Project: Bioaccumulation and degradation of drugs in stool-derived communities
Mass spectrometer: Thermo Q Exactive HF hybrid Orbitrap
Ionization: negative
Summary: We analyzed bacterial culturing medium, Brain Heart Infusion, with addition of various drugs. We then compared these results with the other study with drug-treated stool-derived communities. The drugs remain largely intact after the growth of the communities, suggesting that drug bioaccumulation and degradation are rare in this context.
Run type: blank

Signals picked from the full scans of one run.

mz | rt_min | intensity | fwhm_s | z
106.016 | 0.87 | 6.0e4 | 8 | -
206.915 | 0.87 | 4.4e4 | 4 | -
165.983 | 0.87 | 3.9e4 | 5 | -
384.845 | 0.87 | 3.9e4 | 19 | -
179.014 | 0.88 | 1.7e5 | 6 | -
134.013 | 0.88 | 1.2e5 | 6 | -
151.022 | 0.88 | 1.2e5 | 5 | -
150.026 | 0.88 | 4.8e4 | 5 | -
131.013 | 0.88 | 4.6e4 | 4 | -
161.026 | 0.88 | 4.4e4 | 4 | -
103.024 | 0.88 | 4.3e4 | 4 | -
262.942 | 0.88 | 3.1e4 | 3 | -
238.912 | 0.88 | 1.3e5 | 8 | -
164.983 | 0.88 | 5.1e4 | 6 | -
128.009 | 0.88 | 4.0e4 | 5 | -
158.011 | 0.88 | 3.9e4 | 4 | -
130.114 | 0.88 | 3.7e4 | 25 | -
163.987 | 0.88 | 3.5e4 | 3 | -
272.970 | 0.89 | 9.6e4 | 5 | -
203.021 | 0.89 | 7.2e4 | 6 | -
166.979 | 0.89 | 5.8e4 | 8 | -
190.976 | 0.89 | 5.4e4 | 17 | -
137.990 | 0.89 | 5.4e4 | 14 | -
237.916 | 0.89 | 4.2e4 | 8 | -
139.986 | 0.89 | 3.9e4 | 10 | -
387.842 | 0.89 | 3.2e4 | 13 | -
118.040 | 0.89 | 2.9e4 | 5 | -
160.935 | 0.90 | 2.1e5 | 14 | -
228.883 | 0.90 | 5.2e4 | 10 | -
201.124 | 0.90 | 3.1e4 | 8 | -
212.915 | 0.90 | 3.1e4 | 4 | -
368.999 | 0.90 | 2.7e4 | 3 | -
417.018 | 0.90 | 2.7e4 | 2 | -
184.993 | 0.90 | 5.3e4 | 12 | -
241.033 | 0.90 | 3.7e4 | 5 | -
327.161 | 0.90 | 3.5e4 | 1 | -
223.908 | 0.90 | 3.1e4 | 5 | -
411.046 | 0.90 | 2.9e4 | 4 | -
219.009 | 0.91 | 8.2e4 | 15 | -
109.010 | 0.91 | 4.5e4 | 5 | -
194.924 | 0.91 | 4.4e4 | 23 | -
234.946 | 0.91 | 4.4e4 | 12 | -
190.932 | 0.91 | 3.9e4 | 3 | -
200.950 | 0.91 | 3.9e4 | 22 | -
119.024 | 0.91 | 3.8e4 | 4 | -
207.069 | 0.91 | 3.7e4 | 6 | -
185.865 | 0.91 | 3.6e4 | 18 | -
143.071 | 0.91 | 3.3e4 | 9 | -
399.010 | 0.91 | 3.2e4 | 8 | -
399.027 | 0.91 | 3.2e4 | 2 | -
192.992 | 0.91 | 3.0e4 | 4 | -
198.954 | 0.91 | 4.9e4 | 12 | -
145.014 | 0.91 | 4.2e4 | 5 | -
265.850 | 0.91 | 3.9e4 | 10 | -
148.021 | 0.91 | 3.0e4 | 3 | -
112.003 | 0.91 | 2.9e4 | 3 | -
138.987 | 0.92 | 2.2e5 | 11 | -
298.879 | 0.92 | 3.5e4 | 5 | -
142.995 | 0.92 | 3.2e4 | 4 | -
431.016 | 0.92 | 3.1e4 | 4 | -
451.040 | 0.92 | 3.1e4 | 3 | -
483.046 | 0.92 | 2.5e4 | 3 | -
174.964 | 0.93 | 4.8e4 | 15 | -
121.010 | 0.93 | 3.8e4 | 4 | -
375.028 | 0.93 | 2.5e4 | 3 | -
112.964 | 0.93 | 1.6e5 | 3 | -
301.048 | 0.93 | 3.7e4 | 4 | -
143.864 | 0.93 | 3.5e4 | 22 | -
289.028 | 0.93 | 3.3e4 | 4 | -
295.020 | 0.93 | 3.1e4 | 3 | -
463.022 | 0.93 | 2.9e4 | 4 | -
215.092 | 0.93 | 2.7e4 | 3 | -
367.021 | 0.94 | 4.2e4 | 30 | -
609.558 | 0.94 | 3.2e4 | 3 | -
385.011 | 0.94 | 2.7e4 | 3 | -
389.006 | 0.94 | 2.5e4 | 7 | -
381.036 | 0.94 | 3.3e4 | 4 | -
242.990 | 0.94 | 2.8e4 | 6 | -
199.097 | 0.94 | 2.4e4 | 2 | -
159.939 | 0.95 | 7.0e4 | 11 | -
105.018 | 0.95 | 3.1e4 | 3 | -
151.039 | 0.95 | 2.7e4 | 4 | -
294.831 | 0.95 | 4.0e4 | 3 | -
150.001 | 0.95 | 3.0e4 | 10 | -
377.024 | 0.96 | 3.0e4 | 4 | -
215.051 | 0.96 | 2.9e4 | 7 | -
479.034 | 0.96 | 2.9e4 | 2 | -
243.087 | 0.96 | 2.8e4 | 3 | -
285.000 | 0.96 | 4.0e4 | 4 | -
163.897 | 0.96 | 3.6e4 | 3 | -
275.906 | 0.96 | 3.4e4 | 4 | -
124.954 | 0.96 | 3.2e4 | 2 | -
212.916 | 0.96 | 3.0e4 | 3 | -
188.949 | 0.97 | 5.8e4 | 8 | -
166.050 | 0.97 | 4.0e4 | 9 | -
261.018 | 0.97 | 4.0e4 | 6 | -
231.006 | 0.97 | 3.6e4 | 5 | -
353.005 | 0.97 | 3.3e4 | 6 | -
289.029 | 0.97 | 3.2e4 | 2 | -
345.018 | 0.97 | 2.9e4 | 4 | -
299.032 | 0.97 | 2.7e4 | 3 | -
310.952 | 0.97 | 2.1e4 | 2 | -
221.004 | 0.97 | 7.3e4 | 42 | -
248.999 | 0.97 | 4.3e4 | 2 | -
347.016 | 0.97 | 3.4e4 | 9 | -
433.048 | 0.97 | 3.3e4 | 11 | -
247.020 | 0.97 | 3.2e4 | 4 | -
383.051 | 0.97 | 3.2e4 | 3 | -
136.040 | 0.97 | 3.2e4 | 8 | -
110.024 | 0.97 | 3.1e4 | 3 | -
387.010 | 0.97 | 3.0e4 | 5 | -
250.995 | 0.97 | 3.0e4 | 7 | -
427.041 | 0.97 | 2.8e4 | 3 | -
401.025 | 0.97 | 2.8e4 | 2 | -
144.038 | 0.98 | 3.9e4 | 6 | -
115.020 | 0.98 | 3.9e4 | 5 | -
293.025 | 0.98 | 3.4e4 | 11 | -
469.030 | 0.98 | 2.6e4 | 3 | -
288.965 | 0.98 | 4.3e4 | 7 | -
157.011 | 0.98 | 4.2e4 | 28 | -
238.995 | 0.98 | 3.9e4 | 7 | -
183.007 | 0.98 | 3.5e4 | 6 | -
207.051 | 0.98 | 3.3e4 | 7 | -
285.037 | 0.98 | 2.6e4 | 1 | -
112.990 | 0.99 | 6.0e4 | 5 | -
221.903 | 0.99 | 5.7e4 | 34 | -
425.025 | 0.99 | 3.3e4 | 5 | -
375.027 | 0.99 | 3.1e4 | 4 | -
190.933 | 0.99 | 3.0e4 | 3 | -
433.030 | 0.99 | 2.7e4 | 2 | -
257.947 | 0.99 | 3.5e4 | 5 | -
297.018 | 0.99 | 3.4e4 | 3 | -
201.996 | 0.99 | 3.0e4 | 2 | -
241.910 | 0.99 | 2.8e4 | 3 | -
117.918 | 0.99 | 2.5e4 | 2 | -
192.993 | 0.99 | 2.3e4 | 2 | -
102.931 | 1.00 | 3.0e4 | 2 | -
355.003 | 1.00 | 2.4e4 | 3 | -
216.944 | 1.01 | 2.1e5 | 4 | -
206.915 | 1.01 | 1.0e5 | 5 | -
284.932 | 1.01 | 4.7e4 | 4 | -
208.912 | 1.01 | 3.2e4 | 4 | -
99.044 | 1.01 | 1.3e5 | 10 | -
99.008 | 1.01 | 8.4e4 | 8 | -
171.946 | 1.01 | 3.3e4 | 5 | -
178.993 | 1.01 | 3.2e4 | 3 | -
203.092 | 1.01 | 3.0e4 | 10 | -
211.022 | 1.01 | 4.1e4 | 10 | -
252.994 | 1.01 | 4.0e4 | 15 | -
139.000 | 1.01 | 3.8e4 | 19 | -
161.002 | 1.01 | 3.2e4 | 10 | -
327.027 | 1.01 | 3.0e4 | 3 | -
163.021 | 1.01 | 2.8e4 | 4 | -
449.043 | 1.02 | 3.3e4 | 2 | -
433.012 | 1.02 | 3.1e4 | 3 | -
172.954 | 1.02 | 3.0e4 | 4 | -
118.040 | 1.02 | 2.9e4 | 7 | -
397.013 | 1.02 | 2.7e4 | 7 | -
415.058 | 1.02 | 2.6e4 | 2 | -
345.018 | 1.02 | 2.4e4 | 2 | -
112.989 | 1.02 | 6.4e4 | 4 | -
215.056 | 1.02 | 5.8e4 | 7 | -
261.098 | 1.02 | 3.3e4 | 11 | -
225.015 | 1.02 | 3.1e4 | 2 | -
359.033 | 1.02 | 3.0e4 | 3 | -
469.030 | 1.02 | 2.8e4 | 2 | -
113.007 | 1.03 | 1.8e5 | 2 | -
206.988 | 1.03 | 4.4e4 | 10 | -
233.936 | 1.03 | 2.9e4 | 1 | -
385.012 | 1.03 | 2.8e4 | 3 | -
94.029 | 1.03 | 2.8e4 | 2 | -
245.067 | 1.03 | 2.8e4 | 2 | -
185.006 | 1.03 | 7.3e4 | 5 | -
419.033 | 1.03 | 5.4e4 | 5 | -
190.978 | 1.03 | 4.2e4 | 3 | -
431.016 | 1.03 | 3.3e4 | 3 | -
110.024 | 1.03 | 3.2e4 | 5 | -
461.044 | 1.03 | 3.1e4 | 4 | -
162.016 | 1.03 | 2.5e4 | 2 | -
144.041 | 1.03 | 2.4e4 | 6 | -
192.932 | 1.04 | 3.4e4 | 20 | -
100.952 | 1.04 | 3.4e4 | 2 | -
117.015 | 1.04 | 3.0e4 | 2 | -
393.018 | 1.04 | 3.0e4 | 9 | -
185.002 | 1.04 | 2.8e4 | 4 | -
200.034 | 1.04 | 2.6e4 | 4 | -
112.981 | 1.04 | 1.1e5 | 5 | -
329.024 | 1.04 | 3.0e4 | 5 | -
158.846 | 1.05 | 5.2e4 | 29 | -
367.003 | 1.05 | 3.6e4 | 13 | -
97.065 | 1.05 | 2.7e4 | 8 | -
196.022 | 1.05 | 2.7e4 | 2 | -
427.041 | 1.05 | 4.0e4 | 18 | -
261.017 | 1.05 | 3.8e4 | 2 | -
368.999 | 1.05 | 3.6e4 | 5 | -
379.022 | 1.05 | 3.4e4 | 4 | -
82.040 | 1.05 | 3.0e4 | 3 | -
465.038 | 1.05 | 2.7e4 | 4 | -
479.034 | 1.05 | 2.6e4 | 4 | -
467.034 | 1.05 | 2.6e4 | 3 | -
169.050 | 1.06 | 7.4e4 | 8 | -
77.003 | 1.06 | 4.1e4 | 19 | -
227.056 | 1.06 | 3.8e4 | 10 | -
295.021 | 1.06 | 3.5e4 | 11 | -
170.944 | 1.06 | 3.4e4 | 2 | -
112.040 | 1.06 | 3.3e4 | 4 | -
180.027 | 1.06 | 3.0e4 | 3 | -
401.006 | 1.06 | 4.5e4 | 8 | -
315.009 | 1.06 | 4.2e4 | 19 | -
399.027 | 1.06 | 3.5e4 | 8 | -
142.992 | 1.06 | 3.3e4 | 4 | -
285.037 | 1.06 | 3.2e4 | 8 | -
463.022 | 1.06 | 3.1e4 | 8 | -
134.894 | 1.06 | 3.1e4 | 7 | -
399.046 | 1.06 | 3.1e4 | 6 | -
98.906 | 1.06 | 2.9e4 | 8 | -
150.001 | 1.06 | 2.9e4 | 2 | -
169.086 | 1.06 | 2.9e4 | 3 | -
359.016 | 1.06 | 2.8e4 | 3 | -
383.052 | 1.06 | 2.7e4 | 4 | -
61.996 | 1.06 | 2.6e4 | 6 | -
285.000 | 1.07 | 4.5e4 | 37 | -
106.040 | 1.07 | 4.4e4 | 24 | -
159.029 | 1.07 | 4.2e4 | 5 | -
345.038 | 1.07 | 3.4e4 | 7 | -
298.943 | 1.07 | 3.2e4 | 10 | -
121.010 | 1.07 | 3.1e4 | 3 | -
389.006 | 1.07 | 3.0e4 | 4 | -
242.990 | 1.07 | 2.6e4 | 3 | -
71.013 | 1.07 | 2.3e4 | 2 | -
388.841 | 1.07 | 3.6e4 | 15 | -
225.088 | 1.07 | 3.1e4 | 5 | -
185.081 | 1.07 | 3.1e4 | 8 | -
283.001 | 1.08 | 3.8e4 | 3 | -
357.018 | 1.08 | 3.5e4 | 5 | -
199.002 | 1.08 | 3.5e4 | 3 | -
409.031 | 1.08 | 3.4e4 | 5 | -
419.016 | 1.08 | 3.0e4 | 5 | -
417.018 | 1.08 | 2.9e4 | 8 | -
155.012 | 1.08 | 5.8e4 | 46 | -
127.051 | 1.08 | 4.7e4 | 50 | -
353.005 | 1.08 | 3.7e4 | 4 | -
401.025 | 1.08 | 3.6e4 | 9 | -
174.926 | 1.08 | 3.6e4 | 4 | -
330.807 | 1.08 | 3.5e4 | 21 | -
265.989 | 1.08 | 2.6e4 | 10 | -
173.926 | 1.09 | 2.1e5 | 46 | -
229.009 | 1.09 | 5.5e4 | 46 | -
190.932 | 1.09 | 4.6e4 | 3 | -
313.012 | 1.09 | 4.2e4 | 47 | -
189.076 | 1.09 | 3.7e4 | 5 | -
229.072 | 1.09 | 3.1e4 | 4 | -
243.087 | 1.09 | 2.9e4 | 4 | -
114.933 | 1.09 | 4.8e4 | 50 | -
201.018 | 1.09 | 3.2e4 | 2 | -
467.034 | 1.09 | 2.4e4 | 1 | -
431.016 | 1.10 | 3.7e4 | 3 | -
148.021 | 1.10 | 3.5e4 | 18 | -
345.018 | 1.10 | 3.3e4 | 3 | -
196.022 | 1.11 | 3.5e4 | 13 | -
82.953 | 1.11 | 3.5e4 | 6 | -
336.993 | 1.11 | 3.1e4 | 5 | -
200.092 | 1.11 | 2.4e4 | 2 | -
149.994 | 1.11 | 7.5e4 | 38 | -
287.013 | 1.11 | 5.7e4 | 17 | -
377.024 | 1.11 | 3.6e4 | 7 | -
164.996 | 1.11 | 3.4e4 | 10 | -
339.027 | 1.11 | 3.0e4 | 5 | -
326.188 | 1.11 | 2.7e4 | 10 | -
100.952 | 1.11 | 2.7e4 | 5 | -
136.040 | 1.11 | 4.4e4 | 32 | -
187.002 | 1.11 | 3.3e4 | 4 | -
265.851 | 1.11 | 3.1e4 | 3 | -
203.013 | 1.11 | 3.0e4 | 12 | -
164.016 | 1.11 | 2.7e4 | 6 | -
233.970 | 1.12 | 6.8e4 | 43 | -
325.030 | 1.12 | 4.1e4 | 10 | -
218.988 | 1.12 | 4.0e4 | 20 | -
119.024 | 1.12 | 3.4e4 | 7 | -
278.188 | 1.12 | 2.9e4 | 6 | -
293.176 | 1.12 | 8.2e4 | 43 | -
239.903 | 1.12 | 8.0e4 | 54 | -
265.031 | 1.12 | 4.2e4 | 15 | -
435.028 | 1.12 | 3.8e4 | 17 | -
117.918 | 1.12 | 3.0e4 | 7 | -
162.017 | 1.12 | 2.8e4 | 2 | -
215.092 | 1.12 | 2.6e4 | 5 | -
137.966 | 1.12 | 2.5e4 | 1 | -
122.024 | 1.13 | 5.5e4 | 52 | -
399.010 | 1.13 | 3.5e4 | 9 | -
297.017 | 1.13 | 3.2e4 | 13 | -
143.071 | 1.13 | 3.2e4 | 9 | -
333.000 | 1.13 | 3.1e4 | 4 | -
61.009 | 1.13 | 2.8e4 | 4 | -
285.909 | 1.13 | 8.0e4 | 62 | -
122.975 | 1.13 | 2.9e4 | 3 | -
292.203 | 1.13 | 2.9e4 | 13 | -
94.029 | 1.13 | 2.5e4 | 2 | -
262.002 | 1.14 | 6.6e4 | 38 | -
293.006 | 1.14 | 3.5e4 | 13 | -
82.040 | 1.14 | 3.0e4 | 8 | -
296.999 | 1.14 | 3.9e4 | 21 | -
182.006 | 1.14 | 3.1e4 | 2 | -
192.023 | 1.14 | 3.1e4 | 13 | -
479.034 | 1.14 | 3.0e4 | 2 | -
349.049 | 1.14 | 2.9e4 | 4 | -
228.992 | 1.14 | 2.7e4 | 2 | -
411.029 | 1.14 | 2.5e4 | 2 | -
327.027 | 1.14 | 2.4e4 | 4 | -
169.086 | 1.14 | 2.4e4 | 3 | -
83.024 | 1.14 | 2.3e4 | 4 | -
183.007 | 1.15 | 3.6e4 | 15 | -
459.047 | 1.15 | 2.8e4 | 3 | -
127.003 | 1.15 | 7.8e4 | 10 | -
197.002 | 1.15 | 3.2e4 | 5 | -
242.907 | 1.15 | 3.0e4 | 7 | -
395.015 | 1.15 | 3.0e4 | 4 | -
431.016 | 1.15 | 3.0e4 | 2 | -
126.019 | 1.15 | 3.0e4 | 3 | -
393.019 | 1.15 | 2.8e4 | 7 | -
171.029 | 1.16 | 1.1e5 | 12 | -
191.928 | 1.16 | 5.8e4 | 4 | -
248.999 | 1.16 | 3.9e4 | 9 | -
245.023 | 1.16 | 3.9e4 | 2 | -
347.016 | 1.16 | 3.7e4 | 2 | -
273.891 | 1.16 | 3.5e4 | 2 | -
411.046 | 1.16 | 3.1e4 | 9 | -
224.908 | 1.16 | 3.0e4 | 7 | -
161.002 | 1.16 | 2.9e4 | 3 | -
353.005 | 1.16 | 2.9e4 | 2 | -
363.009 | 1.16 | 2.8e4 | 3 | -
473.283 | 1.16 | 2.8e4 | 3 | -
433.012 | 1.16 | 2.8e4 | 3 | -
117.015 | 1.16 | 2.5e4 | 4 | -
276.018 | 1.16 | 1.0e5 | 53 | -
401.006 | 1.16 | 3.5e4 | 2 | -
207.051 | 1.16 | 2.8e4 | 6 | -
247.082 | 1.16 | 2.5e4 | 3 | -
185.081 | 1.16 | 2.5e4 | 2 | -
127.014 | 1.17 | 2.2e4 | 1 | -
447.028 | 1.17 | 4.2e4 | 54 | -
104.006 | 1.17 | 3.7e4 | 6 | -
329.005 | 1.18 | 2.7e4 | 2 | -
71.013 | 1.18 | 2.4e4 | 4 | -
320.999 | 1.18 | 2.8e4 | 3 | -
105.018 | 1.18 | 2.8e4 | 5 | -
270.916 | 1.19 | 3.4e4 | 5 | -
82.953 | 1.19 | 3.1e4 | 4 | -
433.031 | 1.19 | 2.5e4 | 2 | -
192.899 | 1.19 | 1.0e5 | 9 | -
231.007 | 1.19 | 4.5e4 | 31 | -
162.998 | 1.19 | 3.3e4 | 8 | -
421.012 | 1.19 | 2.8e4 | 2 | -
348.859 | 1.19 | 2.7e4 | 3 | -
185.007 | 1.19 | 2.6e4 | 3 | -
247.020 | 1.19 | 2.5e4 | 3 | -
185.926 | 1.20 | 6.7e4 | 8 | -
98.906 | 1.20 | 3.5e4 | 2 | -
397.013 | 1.20 | 3.3e4 | 2 | -
285.037 | 1.20 | 3.2e4 | 3 | -
163.021 | 1.20 | 2.4e4 | 2 | -
90.987 | 1.20 | 7.9e4 | 8 | -
375.845 | 1.20 | 3.5e4 | 3 | -
439.040 | 1.20 | 2.5e4 | 5 | -
202.928 | 1.21 | 1.7e5 | 9 | -
171.066 | 1.21 | 8.9e4 | 9 | -
158.938 | 1.21 | 3.3e4 | 6 | -
194.896 | 1.21 | 3.1e4 | 6 | -
294.831 | 1.21 | 2.9e4 | 10 | -
229.072 | 1.21 | 2.3e4 | 2 | -
243.932 | 1.21 | 4.6e4 | 7 | -
120.990 | 1.21 | 3.5e4 | 10 | -
341.025 | 1.21 | 2.9e4 | 3 | -
198.018 | 1.21 | 2.8e4 | 2 | -
112.003 | 1.21 | 2.5e4 | 2 | -
144.041 | 1.21 | 2.4e4 | 3 | -
250.995 | 1.22 | 3.2e4 | 9 | -
264.947 | 1.22 | 2.8e4 | 4 | -
175.061 | 1.23 | 1.3e5 | 10 | -
224.908 | 1.23 | 3.4e4 | 2 | -
110.024 | 1.23 | 3.3e4 | 5 | -
407.034 | 1.23 | 3.1e4 | 8 | -
233.004 | 1.23 | 4.6e4 | 51 | -
121.010 | 1.23 | 3.1e4 | 8 | -
465.037 | 1.23 | 3.1e4 | 3 | -
179.012 | 1.23 | 2.6e4 | 2 | -
389.024 | 1.23 | 2.3e4 | 4 | -
257.819 | 1.24 | 2.4e5 | 35 | -
163.897 | 1.24 | 3.9e4 | 29 | -
368.999 | 1.24 | 3.4e4 | 25 | -
168.991 | 1.24 | 3.0e4 | 4 | -
473.282 | 1.24 | 2.5e4 | 4 | -
409.030 | 1.24 | 2.5e4 | 5 | -
259.816 | 1.24 | 7.4e4 | 36 | -
295.020 | 1.24 | 4.5e4 | 4 | -
283.002 | 1.24 | 4.1e4 | 37 | -
387.010 | 1.24 | 3.8e4 | 10 | -
299.032 | 1.24 | 3.6e4 | 8 | -
185.865 | 1.24 | 3.4e4 | 3 | -
242.990 | 1.24 | 3.4e4 | 3 | -
